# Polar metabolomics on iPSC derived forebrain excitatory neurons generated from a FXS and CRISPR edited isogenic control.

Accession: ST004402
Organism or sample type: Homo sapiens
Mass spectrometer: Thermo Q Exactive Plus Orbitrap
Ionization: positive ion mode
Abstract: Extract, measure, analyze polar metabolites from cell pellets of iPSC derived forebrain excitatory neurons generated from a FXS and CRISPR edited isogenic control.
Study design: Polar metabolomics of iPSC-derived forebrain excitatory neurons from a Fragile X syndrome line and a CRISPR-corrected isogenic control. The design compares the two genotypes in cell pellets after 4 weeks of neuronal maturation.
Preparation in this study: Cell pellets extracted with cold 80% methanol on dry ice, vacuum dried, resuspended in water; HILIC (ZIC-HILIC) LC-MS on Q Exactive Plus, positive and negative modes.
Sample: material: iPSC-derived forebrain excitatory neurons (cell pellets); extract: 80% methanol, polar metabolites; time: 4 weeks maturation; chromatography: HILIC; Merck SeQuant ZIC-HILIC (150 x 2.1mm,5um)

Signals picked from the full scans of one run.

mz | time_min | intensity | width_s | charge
139.018 | 10.35 | 3.3e5 | 9 | -
139.098 | 10.35 | 1.3e5 | 36 | -
189.123 | 10.35 | 3.2e4 | 71 | -
617.822 | 10.38 | 1.7e5 | 7 | -
261.037 | 10.38 | 6.8e4 | 12 | -
620.197 | 10.38 | 6.0e4 | 16 | -
823.592 | 10.38 | 5.6e4 | 20 | -
103.087 | 10.38 | 3.6e4 | 58 | -
194.137 | 10.38 | 2.9e4 | 105 | -
221.074 | 10.38 | 2.5e4 | 16 | -
396.860 | 10.38 | 2.0e4 | 9 | -
427.095 | 10.40 | 2.0e5 | 12 | -
744.082 | 10.40 | 7.9e4 | 12 | -
143.118 | 10.40 | 3.8e4 | 48 | -
152.107 | 10.40 | 3.8e4 | 65 | -
378.186 | 10.40 | 3.8e4 | 9 | -
283.019 | 10.40 | 3.6e4 | 12 | -
188.129 | 10.40 | 3.4e4 | 124 | -
172.146 | 10.40 | 2.3e4 | 23 | -
286.237 | 10.40 | 2.2e4 | 10 | -
180.138 | 10.40 | 2.1e4 | 19 | -
123.040 | 10.42 | 4.6e5 | 16 | -
95.061 | 10.42 | 3.6e5 | 26 | -
708.510 | 10.42 | 1.1e5 | 7 | -
88.040 | 10.42 | 1.1e5 | 10 | -
118.091 | 10.42 | 7.1e4 | 20 | -
420.161 | 10.42 | 5.3e4 | 10 | -
523.021 | 10.42 | 3.9e4 | 10 | -
102.055 | 10.45 | 3.7e5 | 15 | -
269.077 | 10.45 | 2.4e5 | 12 | 1
343.054 | 10.45 | 1.9e5 | 13 | -
408.161 | 10.45 | 1.5e5 | 12 | -
619.947 | 10.45 | 8.0e4 | 15 | -
212.085 | 10.45 | 7.4e4 | 77 | -
171.076 | 10.45 | 7.1e4 | 12 | -
245.077 | 10.45 | 6.9e4 | 10 | -
163.098 | 10.45 | 6.8e4 | 44 | -
136.039 | 10.45 | 6.1e4 | 10 | -
446.117 | 10.45 | 5.9e4 | 13 | -
653.152 | 10.45 | 4.7e4 | 7 | -
318.058 | 10.45 | 4.6e4 | 20 | -
475.203 | 10.45 | 4.5e4 | 10 | -
280.162 | 10.45 | 3.8e4 | 29 | -
229.235 | 10.45 | 3.5e4 | 17 | -
441.021 | 10.45 | 3.3e4 | 7 | -
157.061 | 10.45 | 3.2e4 | 10 | -
417.376 | 10.45 | 3.1e4 | 26 | -
76.274 | 10.45 | 3.1e4 | 10 | -
197.129 | 10.45 | 3.1e4 | 16 | -
436.192 | 10.45 | 3.0e4 | 7 | -
188.107 | 10.45 | 2.5e4 | 16 | -
116.073 | 10.45 | 2.2e4 | 12 | -
164.107 | 10.45 | 2.1e4 | 22 | -
158.045 | 10.47 | 3.4e5 | 13 | -
263.087 | 10.47 | 1.9e5 | 13 | -
241.082 | 10.47 | 1.8e5 | 12 | -
349.062 | 10.47 | 1.0e5 | 13 | -
538.167 | 10.47 | 5.7e4 | 7 | -
545.003 | 10.47 | 4.5e4 | 12 | -
538.998 | 10.47 | 4.4e4 | 12 | -
195.076 | 10.47 | 4.2e4 | 12 | -
392.166 | 10.47 | 3.6e4 | 12 | -
404.203 | 10.47 | 3.6e4 | 10 | -
266.109 | 10.47 | 3.5e4 | 22 | -
185.056 | 10.47 | 3.2e4 | 7 | -
366.150 | 10.50 | 1.2e5 | 12 | -
447.038 | 10.50 | 1.1e5 | 15 | -
617.696 | 10.50 | 8.9e4 | 28 | -
277.103 | 10.50 | 6.4e4 | 10 | -
425.044 | 10.50 | 3.3e4 | 9 | -
708.367 | 10.52 | 6.0e4 | 9 | -
619.822 | 10.52 | 5.3e4 | 10 | -
469.021 | 10.52 | 4.5e4 | 9 | -
112.040 | 10.52 | 2.8e4 | 12 | -
135.077 | 10.52 | 2.7e4 | 53 | -
125.071 | 10.55 | 1.2e5 | 437 | -
74.099 | 10.55 | 4.4e4 | 16 | -
295.094 | 10.55 | 3.9e4 | 12 | -
100.112 | 10.57 | 3.7e5 | 44 | -
442.147 | 10.57 | 1.0e5 | 10 | -
134.045 | 10.57 | 6.0e4 | 15 | -
708.222 | 10.57 | 4.5e4 | 15 | -
237.955 | 10.57 | 2.9e4 | 45 | -
170.129 | 10.57 | 2.6e4 | 29 | -
175.144 | 10.57 | 2.6e4 | 23 | -
336.092 | 10.59 | 4.4e4 | 13 | -
131.082 | 10.59 | 2.7e4 | 72 | -
159.076 | 10.59 | 2.0e4 | 13 | -
291.082 | 10.62 | 5.9e4 | 12 | -
336.140 | 10.62 | 5.1e4 | 18 | -
313.064 | 10.62 | 4.2e4 | 7 | -
185.990 | 10.62 | 3.4e4 | 19 | -
203.184 | 10.62 | 3.0e4 | 32 | -
205.004 | 10.62 | 2.8e4 | 15 | -
175.131 | 10.62 | 2.1e4 | 10 | -
123.040 | 10.64 | 4.5e5 | 6 | -
436.866 | 10.64 | 9.8e4 | 26 | -
156.981 | 10.64 | 3.6e4 | 169 | -
281.939 | 10.64 | 2.5e4 | 23 | -
482.806 | 10.64 | 2.5e4 | 9 | -
185.128 | 10.64 | 2.4e4 | 6 | -
262.907 | 10.67 | 1.8e5 | 31 | -
828.088 | 10.67 | 9.5e4 | 23 | -
395.893 | 10.67 | 4.2e4 | 25 | -
474.825 | 10.67 | 4.1e4 | 22 | -
259.957 | 10.67 | 4.0e4 | 57 | -
354.035 | 10.67 | 2.7e4 | 23 | -
360.883 | 10.67 | 2.5e4 | 20 | -
227.102 | 10.67 | 2.3e4 | 9 | -
322.873 | 10.67 | 2.2e4 | 18 | -
242.642 | 10.69 | 3.3e5 | 15 | 2
380.858 | 10.69 | 1.2e5 | 25 | -
373.911 | 10.69 | 1.0e5 | 28 | -
452.843 | 10.69 | 7.4e4 | 28 | -
354.866 | 10.69 | 5.6e4 | 31 | -
323.145 | 10.69 | 4.9e4 | 28 | -
157.028 | 10.69 | 3.1e4 | 32 | -
293.945 | 10.69 | 2.8e4 | 32 | -
142.948 | 10.72 | 3.7e5 | 48 | -
357.934 | 10.72 | 1.3e5 | 78 | -
828.422 | 10.72 | 6.1e4 | 18 | -
621.568 | 10.72 | 6.1e4 | 22 | -
621.443 | 10.72 | 5.1e4 | 19 | -
710.507 | 10.72 | 4.8e4 | 13 | -
362.063 | 10.72 | 3.9e4 | 10 | -
240.925 | 10.72 | 3.9e4 | 63 | -
108.081 | 10.72 | 2.5e4 | 10 | -
340.081 | 10.74 | 2.0e5 | 12 | -
710.077 | 10.74 | 1.9e5 | 16 | -
140.070 | 10.74 | 8.7e4 | 6 | -
621.317 | 10.74 | 6.1e4 | 10 | -
709.647 | 10.74 | 5.4e4 | 12 | -
480.829 | 10.74 | 2.7e4 | 9 | -
418.842 | 10.74 | 2.4e4 | 16 | -
132.056 | 10.74 | 2.1e4 | 22 | -
286.237 | 10.74 | 1.9e4 | 15 | -
709.934 | 10.77 | 1.9e5 | 13 | -
710.220 | 10.77 | 1.2e5 | 12 | -
710.363 | 10.77 | 9.0e4 | 18 | -
134.118 | 10.77 | 8.6e4 | 26 | -
275.934 | 10.77 | 8.1e4 | 80 | -
379.915 | 10.77 | 7.6e4 | 32 | -
382.865 | 10.77 | 7.2e4 | 23 | -
828.589 | 10.77 | 6.0e4 | 10 | -
456.840 | 10.77 | 3.9e4 | 29 | -
402.840 | 10.77 | 3.7e4 | 25 | -
621.693 | 10.77 | 3.1e4 | 7 | -
167.081 | 10.77 | 2.9e4 | 25 | -
376.848 | 10.77 | 2.7e4 | 18 | -
261.121 | 10.77 | 2.1e4 | 12 | -
114.066 | 10.79 | 2.0e5 | 106 | -
164.930 | 10.79 | 8.6e4 | 37 | -
306.082 | 10.79 | 5.2e4 | 15 | -
183.975 | 10.79 | 4.0e4 | 29 | -
181.097 | 10.79 | 3.2e4 | 22 | -
112.059 | 10.79 | 3.0e4 | 36 | -
105.070 | 10.79 | 2.8e4 | 44 | -
228.196 | 10.79 | 2.4e4 | 9 | -
126.103 | 10.79 | 2.4e4 | 13 | -
221.017 | 10.79 | 2.2e4 | 15 | -
203.150 | 10.81 | 1.7e5 | 20 | -
278.987 | 10.81 | 8.0e4 | 15 | -
118.091 | 10.81 | 6.5e4 | 16 | -
277.967 | 10.81 | 2.3e4 | 31 | -
124.938 | 10.81 | 2.3e4 | 16 | -
83.050 | 10.81 | 2.1e4 | 12 | -
242.175 | 10.81 | 1.9e4 | 32 | -
140.082 | 10.84 | 1.4e5 | 122 | -
257.005 | 10.84 | 1.2e5 | 15 | -
140.071 | 10.84 | 9.8e4 | 18 | -
827.920 | 10.84 | 7.3e4 | 20 | 3
300.969 | 10.84 | 6.4e4 | 18 | -
89.108 | 10.84 | 3.5e4 | 25 | -
127.123 | 10.84 | 3.4e4 | 144 | -
238.038 | 10.84 | 3.4e4 | 10 | -
205.004 | 10.84 | 2.8e4 | 10 | -
146.118 | 10.84 | 2.3e4 | 22 | -
190.134 | 10.84 | 2.3e4 | 18 | -
95.061 | 10.86 | 4.0e5 | 25 | -
76.076 | 10.86 | 1.7e5 | 31 | -
458.848 | 10.86 | 6.2e4 | 25 | -
202.108 | 10.86 | 3.3e4 | 127 | -
74.101 | 10.86 | 3.2e4 | 22 | -
115.964 | 10.86 | 2.9e4 | 52 | -
179.118 | 10.86 | 2.6e4 | 15 | -
234.149 | 10.86 | 2.4e4 | 22 | -
709.790 | 10.89 | 1.2e5 | 22 | -
188.176 | 10.89 | 5.2e4 | 42 | -
830.753 | 10.89 | 3.9e4 | 13 | -
365.105 | 10.89 | 2.8e4 | 26 | -
712.075 | 10.91 | 4.7e4 | 13 | -
248.076 | 10.91 | 3.4e4 | 6 | -
373.321 | 10.91 | 3.1e4 | 34 | -
712.218 | 10.94 | 8.0e4 | 15 | -
308.081 | 10.94 | 3.9e4 | 7 | -
112.112 | 10.94 | 2.3e4 | 20 | -
140.021 | 10.94 | 2.2e4 | 16 | -
635.141 | 10.96 | 4.2e5 | 12 | 1
669.078 | 10.96 | 2.4e5 | 13 | 1
657.123 | 10.96 | 7.1e4 | 10 | -
